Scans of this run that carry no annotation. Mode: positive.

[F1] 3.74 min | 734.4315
100.1108 3
184.0718 6
616.1681 80
635.3246 32
674.2025 7
674.2355 15
717.3764 6
734.4304 100

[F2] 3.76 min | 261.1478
98.9770 100
99.9802 24
140.0029 40
141.0072 32
158.9988 20
159.0343 18
159.9995 17
160.0334 24
200.9757 30
201.0630 26

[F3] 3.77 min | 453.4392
59.0594 47
59.0628 100
59.0661 70
83.0869 42
88.1091 29
393.2125 30
418.3860 31
436.3624 61

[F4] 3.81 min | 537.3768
81.0352 9
101.1159 7
129.0567 22
239.2367 27
282.0515 12
385.2932 100
403.3057 90
416.0280 12
496.1777 10
537.3848 69

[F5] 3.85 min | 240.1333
84.0821 5
85.0420 27
127.0862 36
149.0202 6
180.9796 10
181.0734 3
195.1231 6
198.0924 8
223.1199 4
240.1351 100

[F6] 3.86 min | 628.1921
223.0625 25
266.9984 22
281.0510 21
341.0198 18
355.0701 100
371.1008 100
429.0875 18
445.1196 31
593.1586 9
628.1933 62

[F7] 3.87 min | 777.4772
219.1722 54
524.2751 20
616.1913 8
618.1760 27
630.3161 8
648.3188 48
686.3868 10
717.2642 8
717.3789 18
777.4827 100

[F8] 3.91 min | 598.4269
318.1807 6
405.3730 88
429.3678 8
470.3733 4
545.3734 14
545.4891 8
563.4892 6
581.3971 6
581.5071 16
598.4274 100

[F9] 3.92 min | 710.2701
59.0629 2
100.1138 24
197.0811 2
537.0253 10
615.0693 2
625.4052 2
625.4335 2
648.0912 2
650.1338 14
710.2691 100

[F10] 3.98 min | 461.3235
296.9563 5
355.3412 6
365.3085 7
383.3298 6
401.2659 9
401.3394 3
416.2334 5
417.3379 35
419.3448 3
461.3206 100

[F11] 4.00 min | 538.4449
88.1152 4
100.1122 27
223.0623 5
281.0509 8
385.2974 4
386.3008 7
485.4389 4
497.2836 4
521.4460 4
538.4405 100

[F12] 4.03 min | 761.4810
179.1072 4
219.1749 87
744.4567 10
761.4846 100

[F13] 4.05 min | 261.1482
98.9766 100
99.9810 15
140.0066 12
141.0026 19
158.9923 20
159.0345 42
160.0051 25
160.0390 35
201.0698 18
219.0858 12

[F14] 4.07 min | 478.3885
88.0766 22
88.1134 100
478.3858 99

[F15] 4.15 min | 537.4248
59.0636 15
281.0495 13
417.2772 19
433.2354 8
433.2678 8
433.3103 13
477.2605 11
537.4281 100

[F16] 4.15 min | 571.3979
133.0822 1
383.3391 2
413.2653 8
451.3020 2
467.2331 11
511.2234 3
511.2513 8
571.3919 100

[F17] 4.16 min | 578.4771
279.2284 5
347.1779 5
348.1802 5
435.3387 8
449.3623 10
460.3060 8
479.3707 47
525.4632 7
543.4747 32
561.4861 100

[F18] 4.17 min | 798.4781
149.0230 9
184.0747 4
279.1588 6
391.2824 24
431.2269 4
699.3461 3
699.3915 3
780.5280 8
780.5494 3
798.4717 100

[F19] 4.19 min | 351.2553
84.0842 2
100.1140 2
127.0867 5
197.1275 5
226.0958 2
268.1297 3
268.1588 7
309.1798 2
309.2092 5
351.2566 100

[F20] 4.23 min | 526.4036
59.0612 5
100.1139 4
133.0660 14
133.0893 8
177.0916 80
327.1839 34
341.1774 9
491.4256 13
509.1955 6
526.4096 100

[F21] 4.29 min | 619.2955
59.0634 7
361.1593 26
533.1998 32
560.1740 76
589.2552 33
589.2899 100

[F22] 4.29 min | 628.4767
119.0846 5
133.0639 2
177.0903 22
331.3040 2
355.0688 1
415.2304 3
587.3827 2
611.4297 34
628.4725 100

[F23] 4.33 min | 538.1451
207.0326 49
223.0636 100
281.0496 84
297.0843 11
299.0628 11
503.1065 8
521.1185 31
538.1440 39

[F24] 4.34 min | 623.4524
59.0628 8
100.1140 3
184.0769 3
343.2159 12
545.2889 10
558.2850 3
563.3011 6
588.2948 3
606.3139 13
623.4481 100

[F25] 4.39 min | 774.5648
184.0727 25
756.5504 87
774.5578 100

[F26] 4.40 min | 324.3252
100.1135 3
156.0434 3
181.0638 7
223.1083 8
237.1682 6
254.1761 6
279.0942 13
282.1745 8
282.1838 8
324.3277 100

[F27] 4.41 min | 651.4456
130.0250 13
184.0720 90
185.0754 21
198.0869 88
219.1748 68
220.0820 6
221.0854 4
413.2690 9
416.2550 100
634.4047 11

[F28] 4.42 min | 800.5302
184.0741 22
782.5623 100
800.5266 48

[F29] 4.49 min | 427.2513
100.1136 3
101.1130 4
101.1265 1
164.9854 19
178.9994 23
247.0606 7
261.0813 5
320.9134 1
329.1459 4
427.2489 100

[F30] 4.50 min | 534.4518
100.1142 23
397.0437 18
411.0921 18
433.1518 100
435.3435 88
439.1374 28
452.3766 20
474.2469 23
517.2238 20
534.4452 61

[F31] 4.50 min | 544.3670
100.1132 96
184.0730 6
509.3602 10
527.3449 11
544.3607 100

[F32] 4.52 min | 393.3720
71.0881 10
109.1028 60
149.0236 100
150.0270 80
151.0283 53
167.0368 9
168.0380 16
169.0350 9
281.1658 12
393.3728 72

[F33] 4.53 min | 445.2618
167.0671 6
178.9950 9
280.9613 4
296.9891 4
312.2960 4
427.2486 100
427.3554 21
428.3122 7

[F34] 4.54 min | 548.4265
59.0622 19
119.0836 27
165.0907 23
265.1111 30
431.3866 41
433.1521 14
513.4089 16
531.2512 21
531.2858 24
531.3998 100

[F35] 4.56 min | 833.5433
219.1723 5
417.1574 100
592.2635 18
648.3227 10
704.3881 7
833.5381 92

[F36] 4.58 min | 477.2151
215.1420 13
223.0517 16
243.1753 5
271.2062 21
279.1151 30
305.0330 17
335.1776 61
361.0962 39
417.1594 100
477.2170 6

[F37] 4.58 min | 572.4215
100.1131 12
223.0517 4
305.0441 4
335.1786 16
361.0975 8
361.1954 5
417.1591 52
417.2561 7
473.3178 12
572.4211 100

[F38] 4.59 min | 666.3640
509.1852 11
565.2486 9
621.3095 100
666.3677 95

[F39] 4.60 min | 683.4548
454.1282 5
509.1885 4
510.1870 11
511.1918 18
566.2534 5
567.2505 18
622.3126 18
623.3161 100

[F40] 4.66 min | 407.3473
95.0521 3
141.0537 15
235.0513 10
291.1078 8
291.1239 4
306.1583 2
347.1753 5
347.3332 2
389.3441 8
407.3508 100

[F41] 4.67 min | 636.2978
219.1740 5
335.1707 5
509.1826 35
619.2866 16
621.3084 100
621.3339 4
622.2975 4

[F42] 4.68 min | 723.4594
102.1285 19
510.1877 6
621.3076 19
622.3121 100

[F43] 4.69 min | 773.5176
152.1085 7
153.1011 19
153.1377 35
184.0715 98
185.0742 8
191.1397 10
219.1733 100
643.2851 7
755.5091 6
756.4773 18

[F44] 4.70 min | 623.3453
223.0525 15
224.0557 12
280.1184 12
336.1811 12
454.1267 19
455.1290 26
510.1883 49
511.1912 100
566.2504 19
567.2540 77

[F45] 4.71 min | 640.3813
454.1264 5
455.1290 6
510.1891 14
511.1918 24
566.2506 7
567.2540 25
622.3136 5
623.3148 100

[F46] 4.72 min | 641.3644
511.1903 10
512.1918 16
567.2540 4
568.2567 14
623.3156 4
624.3185 100

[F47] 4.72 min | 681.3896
279.1148 4
335.1777 6
453.1221 7
509.1853 27
565.2476 24
621.3094 100

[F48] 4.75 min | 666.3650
509.1852 12
565.2469 9
621.3094 99
666.3672 100

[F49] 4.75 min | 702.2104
223.0623 11
266.9988 11
281.0501 17
341.0168 25
355.0711 54
371.1003 49
429.0879 41
445.1205 39
667.1718 14
702.2111 100

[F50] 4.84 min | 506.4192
88.0767 37
88.1137 100
377.0900 5
419.3209 5
489.2252 5

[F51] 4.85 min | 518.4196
83.0872 4
100.1135 52
419.3227 3
518.4193 100

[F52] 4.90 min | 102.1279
58.0677 7
60.0481 84
60.0840 17
74.0984 6
102.1294 100

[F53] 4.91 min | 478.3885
88.0769 15
88.1137 98
433.3318 6
478.3836 100

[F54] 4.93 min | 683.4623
59.0633 5
455.1174 1
511.1894 5
567.2221 1
567.2581 3
610.2719 3
622.3108 1
623.3156 25
666.3528 1
683.4636 100

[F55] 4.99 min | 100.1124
53.0415 4
55.0579 100
83.0880 70
100.1142 70

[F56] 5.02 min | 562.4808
55.0580 2
88.1222 3
100.1136 39
545.4840 7
562.4777 100

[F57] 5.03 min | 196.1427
69.9616 7
69.9655 15
71.9412 14
81.0714 6
112.0517 15
113.9522 100
131.9694 21
154.0920 17
154.9787 53
196.1450 53

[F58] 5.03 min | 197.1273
113.0352 100
113.0410 14
113.9541 35
152.9268 8
155.0810 33
155.0961 16

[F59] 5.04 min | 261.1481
98.9746 100
99.9790 23
140.0012 16
159.0002 34
159.0308 21
160.0321 16
201.0338 8

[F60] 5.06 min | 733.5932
184.0734 28
675.5419 100
733.5953 17

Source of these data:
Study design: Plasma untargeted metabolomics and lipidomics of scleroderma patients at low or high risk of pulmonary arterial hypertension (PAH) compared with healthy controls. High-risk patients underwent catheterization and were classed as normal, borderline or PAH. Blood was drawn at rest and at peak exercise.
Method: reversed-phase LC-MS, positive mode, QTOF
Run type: pooled QC
Dataset: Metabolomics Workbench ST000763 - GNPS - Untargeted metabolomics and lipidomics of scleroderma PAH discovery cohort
